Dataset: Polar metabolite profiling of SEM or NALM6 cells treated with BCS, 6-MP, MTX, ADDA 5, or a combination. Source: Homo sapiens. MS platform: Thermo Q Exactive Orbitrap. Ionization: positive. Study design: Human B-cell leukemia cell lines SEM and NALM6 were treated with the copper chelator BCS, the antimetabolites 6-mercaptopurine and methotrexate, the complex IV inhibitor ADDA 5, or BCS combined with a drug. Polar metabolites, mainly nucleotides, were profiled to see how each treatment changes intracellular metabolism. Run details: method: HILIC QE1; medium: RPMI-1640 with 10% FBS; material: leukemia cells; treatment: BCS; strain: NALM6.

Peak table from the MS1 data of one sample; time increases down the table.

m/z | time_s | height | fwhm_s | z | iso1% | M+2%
331.113 | 366 | 4.3e5 | 58 | - | - | -
325.064 | 366 | 4.1e5 | 14 | - | - | -
85.028 | 366 | 4.0e5 | 22 | - | - | -
329.097 | 366 | 3.6e5 | 18 | - | - | -
371.108 | 366 | 3.5e5 | 37 | - | - | -
438.123 | 366 | 3.4e5 | 10 | - | - | -
241.081 | 366 | 3.3e5 | 64 | - | - | -
341.097 | 366 | 3.2e5 | 18 | - | - | -
340.113 | 366 | 3.0e5 | 16 | - | - | -
302.098 | 366 | 2.9e5 | 16 | - | - | -
117.067 | 366 | 2.7e5 | 43 | - | - | -
511.130 | 366 | 2.6e5 | 8 | - | - | -
524.042 | 366 | 2.5e5 | 14 | - | - | -
272.076 | 366 | 2.3e5 | 59 | - | - | -
244.093 | 366 | 2.2e5 | 11 | - | - | -
425.140 | 366 | 2.2e5 | 6 | - | - | -
400.080 | 366 | 2.2e5 | 11 | - | - | -
445.108 | 366 | 2.1e5 | 16 | - | - | -
121.062 | 366 | 2.1e5 | 18 | - | - | -
143.045 | 366 | 2.0e5 | 14 | - | - | -
217.118 | 366 | 1.9e5 | 14 | - | - | -
228.097 | 366 | 1.8e5 | 29 | - | - | -
335.108 | 366 | 1.8e5 | 35 | - | - | -
401.118 | 366 | 1.6e5 | 13 | - | - | -
325.102 | 366 | 1.5e5 | 14 | - | - | -
360.139 | 366 | 1.4e5 | 14 | - | - | -
310.066 | 366 | 1.3e5 | 10 | - | - | -
306.081 | 368 | 9.2e5 | 16 | - | - | -
213.087 | 368 | 8.6e5 | 22 | - | - | -
359.108 | 368 | 8.0e5 | 27 | - | - | -
289.102 | 368 | 8.0e5 | 16 | - | - | -
316.066 | 368 | 7.3e5 | 19 | - | - | -
287.087 | 368 | 7.3e5 | 13 | - | - | -
377.118 | 368 | 7.2e5 | 18 | - | - | -
319.065 | 368 | 6.1e5 | 16 | - | - | -
169.060 | 368 | 5.6e5 | 19 | - | - | -
199.071 | 368 | 5.4e5 | 18 | - | - | -
343.113 | 368 | 5.4e5 | 14 | - | - | -
321.129 | 368 | 5.1e5 | 21 | - | - | -
415.097 | 368 | 4.9e5 | 16 | - | - | -
109.039 | 368 | 4.8e5 | 18 | - | - | -
317.097 | 368 | 4.7e5 | 16 | - | - | -
319.113 | 368 | 4.6e5 | 26 | - | - | -
228.050 | 368 | 4.6e5 | 18 | - | - | -
156.065 | 368 | 4.2e5 | 29 | - | - | -
116.066 | 368 | 4.2e5 | 32 | - | - | -
386.119 | 368 | 4.2e5 | 13 | - | - | -
403.098 | 368 | 4.1e5 | 27 | - | - | -
116.074 | 368 | 3.9e5 | 32 | - | - | -
362.086 | 368 | 3.9e5 | 18 | - | - | -
379.106 | 368 | 3.7e5 | 10 | - | - | -
269.076 | 368 | 3.7e5 | 18 | - | - | -
438.059 | 368 | 3.5e5 | 11 | - | - | -
375.102 | 368 | 3.5e5 | 13 | - | - | -
424.080 | 368 | 3.5e5 | 14 | - | - | -
414.096 | 368 | 3.4e5 | 10 | - | - | -
380.090 | 368 | 3.3e5 | 14 | - | - | -
165.066 | 368 | 3.3e5 | 22 | - | - | -
512.096 | 368 | 3.2e5 | 14 | - | - | -
385.069 | 368 | 3.1e5 | 16 | - | - | -
193.060 | 368 | 3.1e5 | 24 | - | - | -
273.107 | 368 | 2.9e5 | 22 | - | - | -
640.034 | 368 | 2.9e5 | 10 | - | - | -
241.117 | 368 | 2.8e5 | 38 | - | - | -
120.069 | 368 | 2.6e5 | 22 | - | - | -
367.059 | 368 | 2.5e5 | 14 | - | - | -
345.129 | 368 | 2.5e5 | 26 | - | - | -
146.081 | 368 | 2.5e5 | 22 | - | - | -
396.085 | 368 | 2.4e5 | 24 | - | - | -
474.062 | 368 | 2.4e5 | 10 | - | - | -
369.092 | 368 | 2.4e5 | 10 | - | - | -
181.060 | 368 | 2.4e5 | 27 | - | - | -
302.086 | 368 | 2.3e5 | 19 | - | - | -
299.087 | 368 | 2.3e5 | 50 | - | - | -
388.134 | 368 | 2.2e5 | 10 | - | - | -
304.102 | 368 | 2.2e5 | 59 | - | - | -
317.047 | 368 | 2.2e5 | 30 | - | - | -
373.123 | 368 | 2.1e5 | 8 | - | - | -
150.055 | 368 | 2.1e5 | 64 | - | - | -
605.062 | 368 | 2.1e5 | 10 | - | - | -
482.085 | 368 | 2.1e5 | 6 | - | - | -
346.124 | 368 | 2.0e5 | 19 | - | - | -
772.066 | 368 | 2.0e5 | 8 | - | - | -
786.161 | 368 | 1.9e5 | 10 | - | - | -
151.050 | 368 | 1.9e5 | 19 | - | - | -
285.107 | 368 | 1.9e5 | 42 | - | - | -
431.075 | 368 | 1.8e5 | 16 | - | - | -
190.107 | 368 | 1.8e5 | 11 | - | - | -
332.097 | 368 | 1.8e5 | 16 | - | - | -
345.092 | 368 | 1.7e5 | 43 | - | - | -
441.161 | 368 | 1.6e5 | 11 | - | - | -
227.102 | 368 | 1.5e5 | 8 | - | - | -
390.102 | 368 | 1.4e5 | 30 | - | - | -
269.112 | 368 | 1.3e5 | 11 | - | - | -
147.044 | 369 | 8.0e5 | 19 | - | - | -
119.049 | 369 | 7.7e5 | 19 | - | - | -
201.050 | 369 | 7.5e5 | 16 | - | - | -
188.101 | 369 | 7.4e5 | 21 | - | - | -
195.076 | 369 | 7.2e5 | 18 | - | - | -
130.067 | 369 | 6.1e5 | 18 | - | - | -
242.065 | 369 | 5.8e5 | 22 | - | - | -
156.074 | 369 | 5.0e5 | 21 | - | - | -
690.014 | 369 | 4.3e5 | 13 | - | - | -
227.066 | 369 | 3.8e5 | 16 | - | - | -
403.079 | 369 | 3.7e5 | 14 | - | - | -
405.113 | 369 | 3.3e5 | 29 | - | - | -
444.149 | 369 | 3.2e5 | 16 | - | - | -
357.092 | 369 | 3.1e5 | 16 | - | - | -
356.108 | 369 | 3.0e5 | 22 | - | - | -
279.070 | 369 | 3.0e5 | 21 | - | - | -
75.075 | 369 | 2.9e5 | 35 | - | - | -
389.118 | 369 | 2.9e5 | 22 | - | - | -
121.076 | 369 | 2.6e5 | 26 | - | - | -
289.055 | 369 | 2.5e5 | 27 | - | - | -
255.097 | 369 | 2.4e5 | 18 | - | - | -
412.134 | 369 | 2.1e5 | 10 | - | - | -
416.129 | 369 | 2.0e5 | 13 | - | - | -
142.095 | 369 | 2.0e5 | 14 | - | - | -
352.123 | 369 | 2.0e5 | 29 | - | - | -
313.066 | 369 | 1.9e5 | 11 | - | - | -
206.066 | 369 | 1.9e5 | 30 | - | - | -
196.108 | 369 | 1.9e5 | 26 | - | - | -
255.061 | 369 | 1.8e5 | 14 | - | - | -
411.048 | 369 | 1.8e5 | 10 | - | - | -
194.092 | 369 | 1.7e5 | 16 | - | - | -
188.091 | 369 | 1.7e5 | 18 | - | - | -
443.075 | 369 | 1.5e5 | 16 | - | - | -
370.124 | 369 | 1.3e5 | 14 | - | - | -
176.091 | 371 | 4.0e5 | 21 | - | - | -
146.980 | 371 | 1.9e5 | 66 | - | - | -
137.082 | 371 | 1.9e5 | 42 | - | - | -
368.108 | 371 | 1.8e5 | 16 | - | - | -
342.129 | 371 | 1.8e5 | 14 | - | - | -
316.102 | 371 | 1.5e5 | 27 | - | - | -
258.108 | 372 | 1.6e5 | 21 | - | - | -
85.039 | 374 | 8.5e5 | 30 | - | - | -
124.093 | 374 | 8.1e5 | 6 | - | - | -
153.077 | 374 | 7.0e5 | 34 | - | - | -
99.074 | 374 | 4.6e5 | 10 | - | - | -
72.068 | 374 | 4.5e5 | 35 | - | - | -
124.094 | 374 | 3.1e5 | 13 | - | - | -
138.066 | 374 | 3.1e5 | 104 | - | - | -
76.039 | 374 | 2.9e5 | 19 | - | - | -
285.071 | 374 | 2.5e5 | 56 | - | - | -
142.050 | 376 | 9.2e5 | 64 | - | - | -
285.058 | 376 | 8.5e5 | 22 | - | - | -
186.076 | 376 | 7.3e5 | 64 | - | - | -
434.094 | 376 | 7.1e5 | 43 | - | - | -
333.129 | 376 | 4.9e5 | 45 | - | - | -
127.076 | 376 | 4.8e5 | 18 | - | - | -
393.038 | 376 | 4.3e5 | 18 | - | - | -
227.055 | 376 | 4.0e5 | 22 | - | - | -
148.097 | 376 | 4.0e5 | 18 | - | - | -
197.044 | 376 | 3.7e5 | 24 | - | - | -
168.065 | 376 | 3.5e5 | 26 | - | - | -
212.055 | 376 | 3.4e5 | 79 | - | - | -
137.079 | 376 | 3.1e5 | 19 | - | - | -
316.113 | 376 | 3.0e5 | 35 | - | - | -
215.102 | 376 | 2.7e5 | 53 | - | - | -
264.107 | 376 | 2.6e5 | 59 | - | - | -
200.055 | 376 | 2.6e5 | 79 | - | - | -
225.071 | 376 | 2.5e5 | 61 | - | - | -
327.103 | 376 | 2.3e5 | 21 | - | - | -
143.034 | 376 | 2.2e5 | 18 | - | - | -
251.185 | 376 | 2.1e5 | 72 | - | - | -
95.060 | 376 | 2.1e5 | 69 | - | - | -
334.076 | 376 | 2.0e5 | 10 | - | - | -
454.176 | 376 | 1.9e5 | 13 | - | - | -
424.108 | 376 | 1.8e5 | 16 | - | - | -
173.081 | 376 | 1.8e5 | 14 | - | - | -
151.086 | 376 | 1.5e5 | 16 | - | - | -
261.060 | 377 | 5.1e5 | 24 | - | - | -
246.060 | 377 | 3.4e5 | 61 | - | - | -
113.034 | 377 | 2.7e5 | 19 | - | - | -
170.044 | 377 | 2.1e5 | 32 | - | - | -
198.076 | 379 | 5.0e5 | 53 | - | - | -
455.072 | 379 | 2.7e5 | 27 | - | - | -
178.108 | 379 | 2.2e5 | 27 | - | - | -
167.092 | 379 | 2.1e5 | 58 | - | - | -
214.090 | 379 | 1.5e5 | 16 | - | - | -
174.076 | 380 | 9.3e5 | 46 | - | - | -
190.034 | 380 | 8.7e5 | 53 | - | - | -
173.092 | 380 | 7.3e5 | 24 | - | - | -
292.113 | 380 | 6.9e5 | 14 | - | - | -
147.028 | 380 | 5.7e5 | 45 | - | - | -
175.071 | 380 | 5.7e5 | 30 | - | - | -
291.118 | 380 | 4.5e5 | 50 | - | - | -
346.087 | 380 | 3.7e5 | 14 | - | - | -
247.128 | 380 | 3.6e5 | 16 | - | - | -
244.129 | 380 | 3.4e5 | 19 | - | - | -
161.092 | 380 | 3.1e5 | 21 | - | - | -
126.055 | 380 | 3.0e5 | 71 | - | - | -
223.071 | 380 | 2.8e5 | 27 | - | - | -
318.118 | 380 | 2.7e5 | 21 | - | - | -
307.065 | 380 | 2.7e5 | 19 | - | - | -
246.097 | 380 | 2.7e5 | 45 | - | - | -
385.127 | 380 | 2.6e5 | 11 | - | - | -
311.087 | 380 | 2.6e5 | 66 | - | - | -
118.065 | 380 | 2.6e5 | 21 | - | - | -
208.103 | 380 | 2.3e5 | 14 | - | - | -
286.055 | 380 | 2.3e5 | 27 | - | - | -
303.118 | 380 | 2.2e5 | 58 | - | - | -
209.044 | 380 | 2.1e5 | 22 | - | - | -
128.070 | 380 | 2.1e5 | 82 | - | - | -
444.124 | 380 | 2.1e5 | 27 | - | - | -
203.062 | 380 | 2.1e5 | 8 | - | - | -
112.075 | 380 | 2.0e5 | 72 | - | - | -
572.117 | 380 | 1.9e5 | 43 | - | - | -
197.092 | 380 | 1.8e5 | 53 | - | - | -
283.078 | 380 | 1.8e5 | 92 | - | - | -
409.117 | 380 | 1.6e5 | 8 | - | - | -
413.064 | 380 | 1.5e5 | 8 | - | - | -
213.123 | 380 | 1.4e5 | 10 | - | - | -
177.087 | 380 | 1.4e5 | 11 | - | - | -
153.066 | 382 | 8.3e5 | 22 | - | - | -
112.039 | 382 | 7.3e5 | 99 | - | - | -
111.066 | 382 | 4.5e5 | 32 | - | - | -
124.123 | 382 | 4.1e5 | 26 | - | - | -
397.069 | 382 | 2.6e5 | 21 | - | - | -
367.017 | 382 | 1.8e5 | 11 | - | - | -
350.156 | 382 | 1.5e5 | 16 | - | - | -
117.102 | 384 | 1.8e5 | 37 | - | - | -
122.071 | 384 | 1.7e5 | 16 | - | - | -
126.066 | 384 | 1.6e5 | 24 | - | - | -
190.090 | 385 | 6.5e5 | 19 | - | - | -
101.071 | 385 | 5.9e5 | 56 | - | - | -
810.132 | 385 | 5.6e5 | 11 | - | - | -
251.095 | 385 | 5.6e5 | 53 | - | - | -
376.134 | 385 | 5.5e5 | 34 | - | - | -
139.074 | 385 | 4.6e5 | 6 | - | - | -
221.113 | 385 | 4.1e5 | 38 | - | - | -
99.055 | 385 | 3.7e5 | 19 | - | - | -
195.122 | 385 | 3.3e5 | 77 | - | - | -
103.086 | 385 | 2.8e5 | 13 | - | - | -
166.050 | 385 | 2.8e5 | 24 | - | - | -
202.118 | 385 | 2.4e5 | 59 | - | - | -
732.553 | 385 | 2.0e5 | 51 | - | - | -
196.119 | 385 | 1.9e5 | 32 | - | - | -
226.070 | 385 | 1.8e5 | 71 | - | - | -
115.050 | 385 | 1.8e5 | 29 | - | - | -
338.157 | 385 | 1.7e5 | 64 | - | - | -
352.320 | 385 | 1.5e5 | 66 | - | - | -
162.055 | 385 | 1.3e5 | 16 | - | - | -
548.228 | 385 | 1.3e5 | 45 | - | - | -
417.113 | 387 | 8.4e5 | 24 | - | - | -
184.060 | 387 | 8.0e5 | 50 | - | - | -
226.180 | 387 | 6.9e5 | 79 | - | - | -
75.055 | 387 | 6.8e5 | 71 | - | - | -
150.076 | 387 | 5.4e5 | 27 | - | - | -
236.014 | 387 | 5.3e5 | 22 | - | - | -
348.092 | 387 | 4.9e5 | 43 | - | - | -
144.982 | 387 | 4.1e5 | 48 | - | - | -
154.043 | 387 | 2.6e5 | 16 | - | - | -
406.097 | 387 | 2.5e5 | 27 | - | - | -
370.167 | 387 | 2.5e5 | 50 | - | - | -
405.133 | 387 | 2.3e5 | 37 | - | - | -
293.106 | 387 | 2.0e5 | 24 | - | - | -
410.373 | 387 | 1.6e5 | 39 | - | - | -
537.191 | 387 | 1.6e5 | 13 | - | - | -
313.066 | 387 | 1.5e5 | 14 | - | - | -
151.086 | 387 | 1.4e5 | 13 | - | - | -
124.039 | 387 | 1.4e5 | 18 | - | - | -
256.045 | 388 | 7.0e5 | 29 | - | - | -
150.127 | 388 | 1.4e5 | 58 | - | - | -
318.080 | 393 | 5.4e5 | 27 | - | - | -
162.039 | 393 | 2.2e5 | 40 | - | - | -
213.098 | 393 | 1.8e5 | 26 | - | - | -
223.100 | 393 | 1.8e5 | 45 | - | - | -
307.039 | 393 | 1.6e5 | 10 | - | - | -
86.096 | 393 | 1.6e5 | 22 | - | - | -
330.081 | 393 | 1.6e5 | 19 | - | - | -
203.056 | 395 | 4.5e5 | 8 | - | - | -
281.139 | 395 | 4.5e5 | 79 | - | - | -
315.118 | 395 | 3.3e5 | 27 | - | - | -
379.087 | 395 | 2.7e5 | 14 | - | - | -
140.034 | 395 | 2.6e5 | 79 | - | - | -
233.113 | 395 | 2.5e5 | 61 | - | - | -
199.107 | 395 | 2.1e5 | 16 | - | - | -
186.053 | 395 | 2.0e5 | 13 | - | - | -
344.090 | 395 | 1.9e5 | 8 | - | - | -
246.001 | 395 | 1.9e5 | 42 | - | - | -
459.171 | 395 | 1.8e5 | 22 | - | - | -
185.047 | 395 | 1.8e5 | 11 | - | - | -
140.070 | 395 | 1.6e5 | 14 | - | - | -
194.044 | 395 | 1.3e5 | 14 | - | - | -
203.057 | 396 | 4.1e5 | 19 | - | - | -
270.102 | 396 | 3.7e5 | 67 | - | - | -
267.083 | 396 | 1.9e5 | 69 | - | - | -
98.984 | 396 | 1.8e5 | 16 | - | - | -
364.123 | 396 | 1.2e5 | 14 | - | - | -
178.122 | 396 | 1.2e5 | 18 | - | - | -
204.063 | 398 | 3.4e5 | 18 | - | - | -
378.169 | 398 | 1.7e5 | 10 | - | - | -
123.055 | 400 | 6.1e5 | 35 | - | - | -
216.050 | 400 | 4.6e5 | 21 | - | - | -
244.190 | 400 | 4.4e5 | 32 | - | - | -
88.112 | 400 | 3.7e5 | 38 | - | - | -
173.021 | 400 | 3.2e5 | 16 | - | - | -
688.113 | 400 | 2.3e5 | 13 | - | - | -
300.994 | 400 | 2.0e5 | 10 | - | - | -
285.013 | 400 | 1.4e5 | 8 | - | - | -
124.039 | 400 | 1.3e5 | 19 | - | - | -
313.102 | 401 | 8.1e5 | 64 | - | - | -
321.092 | 401 | 7.2e5 | 53 | - | - | -
788.615 | 401 | 6.6e5 | 42 | 1 | 39 | -
149.034 | 401 | 4.8e5 | 19 | - | - | -
315.081 | 401 | 4.4e5 | 42 | - | - | -
332.075 | 401 | 4.1e5 | 16 | - | - | -
159.076 | 401 | 4.1e5 | 27 | - | - | -
138.055 | 401 | 4.0e5 | 71 | - | - | -
358.367 | 401 | 3.9e5 | 69 | - | - | -
810.599 | 401 | 3.7e5 | 24 | 1 | 40 | -
171.040 | 401 | 3.6e5 | 61 | - | - | -
294.115 | 401 | 3.2e5 | 69 | - | - | -
426.096 | 401 | 3.1e5 | 29 | - | - | -
305.001 | 401 | 3.1e5 | 18 | - | - | -
362.108 | 401 | 2.9e5 | 69 | - | - | -
225.086 | 401 | 2.9e5 | 13 | - | - | -
243.047 | 401 | 2.8e5 | 21 | - | - | -
217.089 | 401 | 2.6e5 | 43 | - | - | -
318.092 | 401 | 2.5e5 | 14 | - | - | -
386.162 | 401 | 2.5e5 | 39 | - | - | -
301.102 | 401 | 2.4e5 | 83 | - | - | -
240.050 | 401 | 2.3e5 | 66 | - | - | -
152.034 | 401 | 2.2e5 | 87 | - | - | -
746.603 | 401 | 2.2e5 | 29 | - | - | -
206.066 | 401 | 2.0e5 | 43 | - | - | -
428.384 | 401 | 2.0e5 | 35 | - | - | -
359.127 | 401 | 2.0e5 | 13 | - | - | -
288.119 | 401 | 1.9e5 | 21 | - | - | -
316.102 | 401 | 1.8e5 | 34 | - | - | -
522.251 | 401 | 1.7e5 | 42 | - | - | -
388.134 | 401 | 1.7e5 | 19 | - | - | -
344.097 | 401 | 1.7e5 | 40 | - | - | -
663.452 | 401 | 1.5e5 | 27 | - | - | -
347.088 | 401 | 1.5e5 | 10 | - | - | -
138.091 | 401 | 1.4e5 | 50 | - | - | -
282.132 | 401 | 1.3e5 | 14 | - | - | -
419.113 | 401 | 1.3e5 | 19 | - | - | -
150.066 | 403 | 3.0e5 | 19 | - | - | -
220.100 | 403 | 2.1e5 | 16 | - | - | -
519.259 | 403 | 2.0e5 | 47 | - | - | -
350.156 | 403 | 1.9e5 | 45 | - | - | -
368.108 | 403 | 1.8e5 | 30 | - | - | -
168.076 | 404 | 8.8e5 | 27 | - | - | -
230.065 | 404 | 7.8e5 | 77 | - | - | -
244.081 | 404 | 7.6e5 | 18 | - | - | -
171.112 | 404 | 7.6e5 | 74 | - | - | -
124.082 | 404 | 5.9e5 | 11 | - | - | -
279.118 | 404 | 5.0e5 | 30 | - | - | -
236.076 | 404 | 4.4e5 | 27 | - | - | -
298.093 | 404 | 4.1e5 | 21 | - | - | -
160.060 | 404 | 4.0e5 | 34 | - | - | -
353.043 | 404 | 3.7e5 | 19 | - | - | -
395.054 | 404 | 3.5e5 | 14 | - | - | -
158.044 | 404 | 3.4e5 | 58 | - | - | -
322.104 | 404 | 2.3e5 | 8 | - | - | -
331.044 | 404 | 2.2e5 | 19 | - | - | -
306.118 | 404 | 2.1e5 | 34 | - | - | -
129.066 | 404 | 2.1e5 | 40 | - | - | -
303.049 | 404 | 2.0e5 | 16 | - | - | -
356.167 | 404 | 2.0e5 | 45 | - | - | -
168.011 | 404 | 2.0e5 | 80 | - | - | -
403.117 | 404 | 1.8e5 | 34 | - | - | -
245.113 | 404 | 1.7e5 | 35 | - | - | -
342.129 | 404 | 1.3e5 | 16 | - | - | -
151.050 | 404 | 1.3e5 | 19 | - | - | -
346.113 | 404 | 1.1e5 | 18 | - | - | -
190.071 | 406 | 9.2e5 | 29 | - | - | -
260.076 | 406 | 8.8e5 | 48 | - | - | -
235.092 | 406 | 7.3e5 | 32 | - | - | -
786.600 | 406 | 6.5e5 | 42 | 1 | 50 | -
89.034 | 406 | 6.3e5 | 19 | - | - | -
146.044 | 406 | 5.7e5 | 39 | - | - | -
104.070 | 406 | 5.4e5 | 45 | - | - | -
463.119 | 406 | 5.1e5 | 18 | - | - | -
290.086 | 406 | 5.0e5 | 29 | - | - | -
264.071 | 406 | 4.9e5 | 61 | - | - | -
380.167 | 406 | 4.8e5 | 67 | - | - | -
407.021 | 406 | 4.3e5 | 27 | - | - | -
295.113 | 406 | 3.6e5 | 43 | - | - | -
320.097 | 406 | 3.3e5 | 39 | - | - | -
513.146 | 406 | 3.2e5 | 24 | - | - | -
734.568 | 406 | 3.0e5 | 48 | - | - | -
333.092 | 406 | 2.8e5 | 69 | - | - | -
181.060 | 406 | 2.7e5 | 37 | - | - | -
308.097 | 406 | 2.5e5 | 79 | - | - | -
374.119 | 406 | 2.5e5 | 66 | - | - | -
399.103 | 406 | 2.5e5 | 64 | - | - | -
762.592 | 406 | 2.5e5 | 26 | - | - | -
301.048 | 406 | 2.4e5 | 14 | - | - | -
380.118 | 406 | 2.3e5 | 51 | - | - | -
337.030 | 406 | 2.2e5 | 51 | - | - | -
177.087 | 406 | 2.2e5 | 21 | - | - | -
334.112 | 406 | 2.2e5 | 98 | - | - | -
297.069 | 406 | 2.2e5 | 35 | - | - | -
163.071 | 406 | 1.9e5 | 18 | - | - | -
364.123 | 406 | 1.9e5 | 27 | - | - | -
190.107 | 406 | 1.7e5 | 32 | - | - | -
324.092 | 406 | 1.7e5 | 51 | - | - | -
